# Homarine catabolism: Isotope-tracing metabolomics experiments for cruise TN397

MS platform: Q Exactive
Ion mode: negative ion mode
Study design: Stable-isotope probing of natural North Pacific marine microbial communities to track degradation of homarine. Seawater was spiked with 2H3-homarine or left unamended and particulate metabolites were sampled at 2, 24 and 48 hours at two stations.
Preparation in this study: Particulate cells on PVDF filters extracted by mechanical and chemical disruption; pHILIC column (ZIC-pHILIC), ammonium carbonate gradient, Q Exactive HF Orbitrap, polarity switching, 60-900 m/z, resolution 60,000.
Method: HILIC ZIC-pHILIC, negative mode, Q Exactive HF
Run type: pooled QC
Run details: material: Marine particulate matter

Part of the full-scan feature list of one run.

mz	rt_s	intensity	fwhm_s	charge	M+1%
99.0440	23	4.3e4	11	-	-
228.0889	24	1.0e5	6	-	-
116.0343	24	8.1e4	7	-	-
237.0891	24	7.4e4	6	-	-
176.0572	24	7.2e4	8	-	-
223.0735	24	7.0e4	15	-	-
115.0138	24	6.1e4	43	-	-
132.0193	24	5.9e4	8	-	-
200.0574	24	5.2e4	7	-	-
125.0459	24	4.4e4	9	-	-
214.0806	25	1.4e5	12	-	-
61.0359	25	1.1e5	49	-	-
114.9351	25	6.1e4	15	-	-
224.0942	25	4.3e4	10	-	-
61.0368	26	7.1e4	17	-	-
215.0094	26	5.5e4	14	-	-
473.2829	26	4.9e4	8	-	-
131.0434	29	7.5e4	32	-	-
205.0728	29	5.8e4	11	-	-
157.0115	29	5.1e4	8	-	-
117.0911	30	8.9e4	27	-	-
91.0389	30	7.2e4	25	-	-
95.9750	30	7.1e4	41	-	-
66.0166	30	6.9e4	8	-	-
165.0407	30	6.0e4	13	-	-
149.0541	30	5.9e4	50	-	-
152.0821	30	5.4e4	14	-	-
113.0234	30	5.1e4	10	-	-
123.9998	30	4.5e4	26	-	-
172.0622	32	3.5e5	51	-	-
161.0825	32	2.8e5	51	-	-
148.0620	32	2.5e5	7	-	-
213.0892	32	1.4e5	34	-	-
188.0573	32	1.3e5	9	-	-
119.0354	32	1.3e5	17	-	-
187.0732	32	1.2e5	10	-	-
211.0735	32	1.1e5	8	-	-
93.0195	32	1.0e5	7	-	-
218.1045	32	1.0e5	7	-	-
203.0934	32	9.4e4	46	-	-
